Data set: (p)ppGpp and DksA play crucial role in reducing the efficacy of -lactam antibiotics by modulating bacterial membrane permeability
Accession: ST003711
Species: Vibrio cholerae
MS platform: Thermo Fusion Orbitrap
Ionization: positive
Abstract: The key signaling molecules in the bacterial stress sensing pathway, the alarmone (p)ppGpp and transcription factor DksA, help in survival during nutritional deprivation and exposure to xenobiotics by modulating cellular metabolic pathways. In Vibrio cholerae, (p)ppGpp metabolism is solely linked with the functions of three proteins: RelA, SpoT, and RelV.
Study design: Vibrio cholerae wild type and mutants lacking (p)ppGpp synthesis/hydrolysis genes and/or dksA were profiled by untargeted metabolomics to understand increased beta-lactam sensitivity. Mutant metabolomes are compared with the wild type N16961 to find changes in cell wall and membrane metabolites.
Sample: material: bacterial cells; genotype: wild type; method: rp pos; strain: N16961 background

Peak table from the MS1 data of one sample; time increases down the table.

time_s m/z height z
459 153.053 8.3e3 -
459 158.012 6.6e3 -
459 142.035 5.7e3 -
462 313.274 9.3e3 -
462 265.253 9.2e3 -
462 479.144 9.2e3 -
462 257.211 6.3e3 -
464 360.213 5.0e4 -
464 157.086 1.7e4 -
464 151.075 1.3e4 -
464 179.106 1.3e4 -
464 187.096 9.5e3 -
464 221.078 9.3e3 -
464 139.139 8.8e3 -
464 199.097 8.7e3 -
464 235.190 8.6e3 -
466 197.078 5.4e4 -
466 203.128 1.7e4 -
466 175.096 1.3e4 -
466 189.112 1.1e4 -
468 376.223 2.3e4 -
468 346.234 2.2e4 -
468 91.039 1.7e4 -
468 289.274 1.5e4 -
468 102.009 6.8e3 -
470 218.028 1.1e4 -
470 241.180 6.7e3 -
471 131.107 3.4e4 -
471 141.091 2.8e4 -
471 194.139 1.9e4 -
471 88.969 7.0e3 -
471 229.143 6.7e3 -
471 225.185 6.6e3 -
473 344.254 5.3e4 -
473 171.102 2.0e4 -
473 109.076 1.4e4 -
473 872.052 1.1e4 -
473 302.144 7.3e3 -
473 173.961 6.9e3 -
475 193.084 3.4e4 -
475 205.047 2.7e4 -
475 122.009 1.5e4 -
475 88.084 1.3e4 -
475 212.053 9.6e3 -
475 129.066 7.2e3 -
475 137.030 6.7e3 -
475 153.007 6.7e3 -
477 207.099 3.0e4 -
477 378.239 2.3e4 -
477 137.060 1.5e4 -
477 167.070 1.3e4 -
477 189.089 1.2e4 -
477 100.084 1.0e4 -
478 247.094 4.0e4 -
478 659.725 2.9e4 2
478 293.099 2.5e4 -
478 271.118 2.0e4 -
478 179.106 1.9e4 -
478 488.270 1.9e4 -
478 317.243 1.0e4 -
478 237.112 9.3e3 -
478 173.081 8.8e3 -
478 219.028 7.7e3 -
480 225.112 2.8e4 -
480 275.089 9.1e3 -
482 253.107 1.4e4 -
482 442.301 1.1e4 -
484 141.091 5.3e4 -
484 347.204 2.6e4 -
484 227.164 1.0e4 -
485 358.270 2.2e4 -
485 139.050 9.7e3 -
487 167.106 5.2e4 -
487 299.149 4.8e4 -
487 181.084 2.0e4 -
487 694.372 1.8e4 -
487 285.132 1.7e4 -
487 165.076 1.6e4 -
487 163.075 7.0e3 -
487 255.196 6.2e3 -
489 149.096 2.1e4 -
489 134.038 8.5e3 -
489 145.122 8.4e3 -
489 194.147 7.8e3 -
489 172.978 7.5e3 -
491 164.105 2.3e4 -
491 205.084 2.3e4 -
491 244.227 2.0e4 -
491 441.307 1.8e4 -
491 86.060 1.6e4 -
491 171.063 1.0e4 -
491 181.086 8.7e3 -
492 273.167 2.9e4 -
492 257.136 7.3e3 -
494 183.065 2.9e4 -
494 205.047 2.9e4 -
494 183.102 2.5e4 -
494 273.073 2.3e4 -
494 567.299 1.5e4 -
496 180.159 3.3e4 -
